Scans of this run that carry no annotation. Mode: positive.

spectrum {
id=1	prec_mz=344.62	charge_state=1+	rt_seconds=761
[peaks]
330.39 [49]
327.58 [135]
313.55 [205]
309.55 [200]
297.96 [44]
295.52 [190]
278.50 [163]
277.49 [999]
249.47 [305]
245.14 [38]
231.44 [125]
208.21 [48]
201.84 [41]
173.54 [367]
133.23 [89]
123.24 [99]
119.20 [84]
112.01 [42]
109.21 [113]
102.02 [36]
95.18 [115]
83.17 [94]
69.14 [129]
}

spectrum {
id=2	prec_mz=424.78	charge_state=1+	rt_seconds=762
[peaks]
424.70 [58]
407.74 [139]
379.68 [48]
240.39 [62]
239.39 [999]
195.32 [83]
177.29 [83]
173.54 [77]
163.24 [64]
151.25 [48]
133.22 [509]
130.22 [68]
109.21 [53]
107.19 [34]
95.18 [36]
89.15 [618]
85.19 [43]
83.17 [35]
71.16 [60]
}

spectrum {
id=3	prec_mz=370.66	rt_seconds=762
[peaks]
370.80 [999]
370.76 [32]
325.65 [55]
321.60 [81]
321.56 [124]
293.54 [117]
227.35 [145]
165.25 [76]
149.28 [61]
123.24 [106]
121.22 [77]
121.18 [65]
109.21 [202]
107.19 [63]
95.18 [156]
93.16 [63]
83.17 [70]
81.15 [124]
67.12 [68]
}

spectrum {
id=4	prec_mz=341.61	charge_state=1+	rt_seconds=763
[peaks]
341.74 [195]
327.58 [318]
309.55 [238]
291.52 [999]
281.53 [246]
263.50 [632]
245.47 [228]
179.32 [262]
155.26 [576]
137.23 [311]
121.22 [236]
111.23 [268]
109.21 [353]
97.20 [544]
95.18 [327]
83.17 [443]
69.14 [771]
}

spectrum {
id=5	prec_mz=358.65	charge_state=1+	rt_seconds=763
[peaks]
341.61 [329]
327.58 [766]
310.55 [283]
309.55 [999]
294.51 [367]
291.52 [643]
281.53 [602]
263.50 [866]
245.47 [234]
155.26 [571]
111.23 [255]
109.21 [350]
97.20 [565]
95.18 [336]
83.17 [362]
69.14 [711]
}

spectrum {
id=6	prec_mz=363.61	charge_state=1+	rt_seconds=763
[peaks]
363.61 [999]
363.44 [73]
345.62 [78]
345.59 [119]
331.55 [131]
289.50 [79]
213.40 [115]
195.32 [341]
173.54 [253]
151.25 [149]
133.22 [222]
121.22 [87]
109.21 [106]
95.18 [106]
89.15 [388]
81.15 [79]
81.07 [30]
71.16 [92]
}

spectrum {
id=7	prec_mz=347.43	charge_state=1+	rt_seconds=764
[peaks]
347.60 [382]
347.57 [434]
347.55 [174]
347.51 [201]
347.43 [999]
329.57 [150]
315.51 [172]
213.40 [973]
213.22 [64]
188.21 [57]
174.30 [165]
161.29 [110]
146.86 [105]
146.86 [58]
146.85 [63]
112.98 [64]
109.21 [101]
95.18 [209]
94.94 [59]
91.07 [62]
89.15 [103]
85.19 [111]
81.15 [130]
71.16 [143]
69.14 [153]
62.99 [55]
}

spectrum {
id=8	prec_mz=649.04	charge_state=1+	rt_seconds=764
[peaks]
649.29 [96]
649.11 [375]
649.01 [93]
633.07 [144]
632.07 [203]
600.94 [98]
599.93 [280]
570.34 [53]
444.71 [167]
443.70 [524]
430.68 [206]
429.67 [871]
305.55 [131]
261.48 [95]
209.32 [93]
203.33 [303]
189.30 [187]
173.54 [999]
155.26 [97]
133.22 [273]
125.22 [302]
121.22 [97]
121.18 [94]
119.20 [86]
111.19 [125]
97.20 [170]
89.15 [406]
83.17 [123]
}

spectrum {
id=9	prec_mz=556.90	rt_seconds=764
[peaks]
556.99 [299]
539.95 [36]
372.60 [161]
371.60 [999]
327.53 [56]
283.46 [40]
221.36 [47]
177.29 [251]
134.22 [43]
133.22 [792]
90.15 [33]
89.15 [949]
87.13 [34]
}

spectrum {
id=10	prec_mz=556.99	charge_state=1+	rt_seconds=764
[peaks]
556.99 [207]
539.95 [31]
372.60 [216]
371.60 [999]
327.53 [42]
283.46 [44]
221.36 [37]
177.29 [232]
173.54 [55]
134.22 [43]
133.22 [773]
130.22 [86]
90.15 [40]
89.15 [855]
87.13 [33]
}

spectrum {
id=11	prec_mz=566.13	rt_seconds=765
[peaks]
566.13 [553]
565.94 [76]
565.89 [159]
525.80 [117]
524.78 [87]
517.45 [59]
502.89 [54]
485.77 [57]
397.73 [52]
327.66 [254]
311.62 [215]
310.62 [832]
309.63 [247]
300.61 [98]
299.60 [246]
283.56 [195]
282.56 [999]
281.57 [287]
186.86 [49]
173.55 [97]
173.54 [551]
137.23 [90]
121.22 [81]
115.15 [64]
109.21 [94]
107.19 [96]
95.18 [79]
81.15 [82]
}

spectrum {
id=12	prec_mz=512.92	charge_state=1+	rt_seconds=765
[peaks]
512.92 [127]
495.88 [37]
328.53 [201]
327.53 [999]
283.46 [48]
239.39 [41]
221.36 [35]
177.29 [201]
134.22 [48]
133.22 [730]
90.15 [33]
89.15 [756]
}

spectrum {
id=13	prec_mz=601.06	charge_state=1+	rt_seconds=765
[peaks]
601.06 [410]
584.02 [50]
416.67 [261]
415.67 [998]
371.60 [54]
327.53 [53]
221.36 [74]
177.29 [278]
134.22 [64]
133.22 [901]
90.15 [37]
89.15 [999]
87.13 [65]
}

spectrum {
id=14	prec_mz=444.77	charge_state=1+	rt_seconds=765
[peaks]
444.90 [60]
444.78 [99]
444.72 [60]
427.73 [165]
413.70 [158]
409.74 [56]
409.70 [187]
396.68 [83]
395.67 [510]
381.68 [56]
378.65 [148]
377.67 [57]
377.64 [850]
367.65 [160]
364.62 [117]
363.61 [717]
359.65 [77]
349.62 [297]
346.59 [158]
345.58 [999]
335.59 [256]
317.56 [451]
193.31 [113]
161.29 [114]
135.25 [112]
133.23 [114]
109.21 [144]
95.18 [156]
}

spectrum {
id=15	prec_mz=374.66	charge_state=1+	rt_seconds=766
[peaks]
326.56 [88]
325.56 [374]
312.53 [192]
311.53 [999]
294.51 [131]
293.50 [729]
275.47 [219]
265.48 [298]
247.45 [70]
223.43 [139]
173.54 [74]
121.22 [97]
111.15 [87]
109.21 [88]
95.18 [157]
81.15 [103]
}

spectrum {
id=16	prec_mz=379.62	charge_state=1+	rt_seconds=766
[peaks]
379.66 [70]
379.62 [999]
363.67 [89]
347.60 [96]
347.57 [50]
337.26 [22]
335.61 [92]
250.33 [92]
232.31 [45]
195.32 [613]
173.54 [109]
151.25 [55]
133.22 [219]
123.24 [52]
121.22 [56]
109.21 [46]
107.19 [45]
95.18 [76]
89.15 [381]
73.10 [54]
}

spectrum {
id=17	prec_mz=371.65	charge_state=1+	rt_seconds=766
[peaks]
325.56 [521]
311.53 [854]
293.50 [999]
275.47 [378]
265.48 [356]
257.44 [89]
247.45 [87]
223.43 [105]
155.26 [112]
143.21 [110]
129.18 [83]
121.22 [89]
111.15 [193]
109.21 [111]
95.18 [169]
81.15 [106]
}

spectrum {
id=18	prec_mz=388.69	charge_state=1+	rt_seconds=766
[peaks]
357.62 [178]
340.59 [154]
339.59 [711]
308.54 [172]
307.53 [999]
294.54 [137]
293.54 [637]
289.50 [561]
279.51 [179]
261.48 [268]
243.45 [134]
135.25 [128]
123.24 [126]
109.21 [225]
95.18 [343]
81.15 [264]
}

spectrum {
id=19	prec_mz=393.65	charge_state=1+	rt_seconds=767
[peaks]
393.69 [37]
393.65 [999]
393.60 [23]
377.70 [26]
375.66 [6]
353.56 [12]
195.32 [124]
173.55 [21]
147.26 [11]
133.23 [11]
133.22 [38]
109.21 [13]
107.19 [11]
95.18 [16]
93.16 [10]
89.15 [63]
71.16 [13]
69.14 [12]
}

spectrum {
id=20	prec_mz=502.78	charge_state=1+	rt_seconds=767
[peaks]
502.81 [31]
502.78 [999]
485.77 [21]
471.72 [54]
470.72 [181]
461.76 [28]
452.69 [17]
435.74 [18]
417.71 [16]
407.72 [15]
403.68 [19]
378.53 [51]
375.66 [18]
366.52 [32]
357.63 [19]
346.47 [44]
334.46 [29]
227.35 [20]
173.55 [27]
173.54 [22]
137.27 [25]
123.24 [35]
121.22 [29]
109.21 [31]
107.19 [30]
100.21 [24]
95.18 [55]
81.15 [30]
}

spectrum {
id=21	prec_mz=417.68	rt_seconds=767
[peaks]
417.71 [111]
417.68 [999]
401.62 [479]
399.65 [206]
383.66 [88]
285.50 [142]
227.35 [277]
209.32 [191]
201.31 [460]
183.28 [341]
177.27 [192]
175.29 [213]
173.55 [136]
149.24 [204]
129.18 [241]
115.15 [87]
111.15 [194]
109.21 [174]
107.19 [237]
95.18 [143]
83.17 [155]
}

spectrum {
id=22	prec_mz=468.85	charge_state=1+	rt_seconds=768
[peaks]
468.85 [58]
451.81 [38]
284.46 [132]
283.46 [999]
239.39 [38]
195.32 [42]
177.29 [156]
133.22 [457]
130.22 [59]
89.15 [595]
}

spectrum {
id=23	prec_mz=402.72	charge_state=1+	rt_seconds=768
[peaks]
353.62 [43]
321.56 [31]
307.57 [37]
303.53 [39]
273.37 [38]
259.41 [189]
217.25 [118]
213.29 [66]
185.26 [597]
157.17 [460]
139.14 [266]
129.15 [999]
111.12 [55]
109.21 [42]
95.18 [38]
}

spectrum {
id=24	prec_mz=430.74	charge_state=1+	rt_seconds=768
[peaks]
430.87 [34]
430.75 [642]
413.70 [41]
399.67 [102]
395.67 [128]
381.64 [229]
364.62 [149]
363.61 [819]
349.66 [39]
349.58 [164]
332.56 [211]
331.56 [999]
321.56 [230]
307.53 [86]
303.53 [176]
289.50 [265]
173.25 [105]
141.23 [105]
123.20 [131]
109.21 [126]
95.18 [111]
81.15 [80]
}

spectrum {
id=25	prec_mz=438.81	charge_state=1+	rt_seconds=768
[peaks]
438.81 [36]
438.73 [50]
422.78 [37]
421.77 [194]
253.38 [32]
240.39 [77]
239.39 [999]
195.32 [49]
177.29 [81]
173.54 [50]
151.25 [40]
133.22 [459]
109.21 [44]
95.18 [36]
89.15 [552]
87.13 [80]
85.19 [56]
71.16 [80]
}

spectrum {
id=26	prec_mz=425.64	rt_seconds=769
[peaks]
425.64 [999]
408.75 [37]
366.56 [27]
365.56 [181]
281.41 [47]
240.39 [497]
239.39 [641]
195.32 [32]
178.29 [31]
177.29 [59]
173.54 [78]
151.25 [43]
134.22 [125]
133.22 [326]
130.22 [37]
90.15 [86]
89.15 [473]
}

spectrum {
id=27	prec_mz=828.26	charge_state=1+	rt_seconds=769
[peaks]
828.28 [107]
770.02 [40]
440.89 [45]
426.64 [280]
425.64 [999]
424.11 [39]
365.55 [102]
307.71 [40]
267.93 [36]
252.98 [38]
226.16 [33]
225.83 [39]
195.30 [35]
193.95 [34]
189.18 [34]
184.66 [34]
173.54 [436]
165.18 [31]
158.56 [31]
151.23 [36]
}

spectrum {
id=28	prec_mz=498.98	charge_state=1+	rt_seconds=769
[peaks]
498.98 [999]
498.82 [28]
498.78 [51]
498.74 [34]
467.74 [25]
463.77 [35]
449.74 [33]
431.74 [49]
413.75 [27]
327.53 [48]
298.61 [96]
283.46 [138]
271.55 [61]
270.55 [296]
255.48 [332]
227.43 [101]
173.54 [47]
159.27 [44]
146.85 [25]
146.85 [30]
133.22 [119]
121.22 [50]
109.21 [69]
107.19 [44]
95.18 [103]
90.12 [25]
89.15 [150]
88.16 [69]
}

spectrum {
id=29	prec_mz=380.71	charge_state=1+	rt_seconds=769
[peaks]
196.32 [81]
195.32 [999]
177.29 [63]
151.25 [50]
133.22 [286]
130.22 [44]
117.17 [45]
107.18 [42]
89.15 [482]
}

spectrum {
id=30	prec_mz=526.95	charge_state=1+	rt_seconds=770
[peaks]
527.04 [116]
526.95 [230]
526.85 [51]
510.91 [89]
509.91 [239]
328.53 [217]
327.53 [999]
283.46 [64]
270.55 [39]
239.39 [53]
221.36 [54]
177.29 [245]
173.54 [75]
134.22 [45]
133.22 [745]
130.22 [36]
109.21 [41]
90.15 [58]
89.15 [890]
85.19 [55]
71.16 [60]
}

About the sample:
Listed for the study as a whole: Synechococcus, environmental samples
Instrument: Orbitrap ID-X
Preparation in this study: Solid-phase extraction (PPL) of marine DOM and algal extracts; LC-MS/MS on Orbitrap ID-X, positive mode, data-dependent MS2.
Run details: extract: PPL solid-phase extraction; material: marine dissolved organic matter; method: Orbitrap ID-X, positive mode, MS2
Study: DOM Interlab-LCMS 2021 - lab13
